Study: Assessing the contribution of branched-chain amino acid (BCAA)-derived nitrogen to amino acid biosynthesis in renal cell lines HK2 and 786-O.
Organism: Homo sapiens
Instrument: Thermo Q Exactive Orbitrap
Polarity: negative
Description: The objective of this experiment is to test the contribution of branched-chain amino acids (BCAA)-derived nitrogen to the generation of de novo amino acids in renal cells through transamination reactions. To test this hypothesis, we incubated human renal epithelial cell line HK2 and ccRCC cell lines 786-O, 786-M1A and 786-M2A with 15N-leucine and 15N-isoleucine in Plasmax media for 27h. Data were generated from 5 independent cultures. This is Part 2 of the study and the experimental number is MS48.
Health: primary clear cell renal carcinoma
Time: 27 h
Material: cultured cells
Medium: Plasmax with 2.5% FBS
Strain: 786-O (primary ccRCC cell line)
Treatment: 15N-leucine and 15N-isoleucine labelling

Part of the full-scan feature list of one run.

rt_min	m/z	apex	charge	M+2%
17.77	206.928	4.3e5	-	-
17.77	344.861	4.1e5	-	-
17.77	344.852	4.0e5	-	-
17.77	450.787	3.6e5	-	-
17.77	404.825	3.2e5	-	-
17.77	638.733	2.9e5	-	-
17.77	570.726	2.8e5	-	-
17.77	426.807	2.7e5	-	-
17.77	384.815	2.6e5	-	-
17.77	556.750	2.3e5	-	-
17.77	198.962	2.1e5	-	-
17.77	676.689	1.9e5	-	-
17.77	119.001	1.8e5	-	-
17.77	269.879	1.7e5	-	-
17.77	342.882	1.7e5	-	-
17.77	299.881	1.6e5	-	-
17.77	394.837	1.6e5	-	-
17.77	184.935	1.6e5	-	-
17.77	485.796	1.6e5	-	-
17.77	180.951	1.5e5	-	-
17.77	600.779	1.4e5	-	-
17.77	466.790	1.2e5	-	-
17.77	504.755	1.2e5	-	-
17.77	386.846	1.1e5	-	-
17.77	654.708	1.1e5	-	-
17.80	266.913	7.6e5	-	-
17.80	236.860	5.6e5	-	-
17.80	244.930	3.7e5	-	-
17.80	141.973	2.7e5	-	-
17.80	216.915	2.6e5	-	-
17.80	97.983	2.5e5	-	-
17.80	278.851	2.1e5	-	-
17.80	488.807	1.7e5	-	-
17.80	196.866	1.6e5	-	-
17.80	494.815	1.4e5	-	-
17.80	346.852	1.3e5	-	-
17.80	289.898	1.2e5	-	-
17.80	616.752	1.1e5	-	-
17.80	596.742	1.0e5	-	-
17.80	228.967	9.8e4	-	-
17.80	440.801	9.2e4	-	-
17.80	610.719	8.2e4	-	-
17.80	244.945	7.7e4	-	-
17.80	204.942	7.4e4	-	-
17.80	468.790	6.9e4	-	-
17.82	276.853	7.4e5	-	-
17.82	282.887	4.5e5	-	-
17.82	464.762	3.2e5	-	-
17.82	344.822	2.5e5	-	-
17.82	85.029	2.0e5	-	-
17.82	548.744	1.9e5	-	-
17.82	238.897	1.9e5	-	-
17.82	125.899	1.5e5	-	-
17.82	398.790	1.4e5	-	-
17.82	158.950	1.2e5	-	-
17.82	360.826	1.2e5	-	-
17.82	328.867	1.1e5	-	-
17.82	174.917	1.1e5	-	-
17.82	372.890	4.6e4	-	-
17.84	238.888	6.0e5	-	-
17.84	123.902	4.1e5	-	-
17.84	320.842	3.8e5	-	-
17.84	183.934	2.4e5	-	-
17.84	260.905	1.8e5	-	-
17.84	261.882	1.7e5	-	-
17.84	232.924	1.6e5	-	-
17.84	100.996	1.4e5	-	-
17.84	238.858	1.2e5	-	-
17.84	196.905	1.1e5	-	-
17.84	280.881	1.1e5	-	-
17.84	116.963	1.0e5	-	-
17.84	117.954	9.5e4	-	-
17.84	466.760	8.2e4	-	-
17.84	360.835	7.9e4	-	-
17.84	216.930	7.8e4	-	-
17.84	202.945	7.7e4	-	-
17.84	449.791	7.3e4	-	-
17.86	278.880	3.8e5	-	-
17.86	154.915	3.4e5	-	-
17.86	240.889	1.8e5	-	-
17.86	184.946	1.2e5	-	-
17.86	144.954	8.1e4	-	-
17.86	305.872	7.2e4	-	-
17.86	172.925	6.6e4	-	-
17.86	320.833	6.5e4	-	-
17.86	420.799	6.3e4	-	-
17.88	76.970	1.6e5	-	-
17.88	254.862	1.1e5	-	-
17.88	282.902	1.0e5	-	-
17.88	304.860	1.0e5	-	-
17.88	118.918	8.5e4	-	-
17.88	426.796	8.3e4	-	-
17.88	156.939	8.1e4	-	-
17.90	183.964	1.0e5	-	-
17.90	322.840	6.6e4	-	-
17.90	94.982	6.4e4	-	-
17.92	172.916	5.3e5	-	-
17.92	200.957	2.0e5	-	-
17.92	114.936	8.1e4	-	-
17.92	93.018	7.1e4	-	-
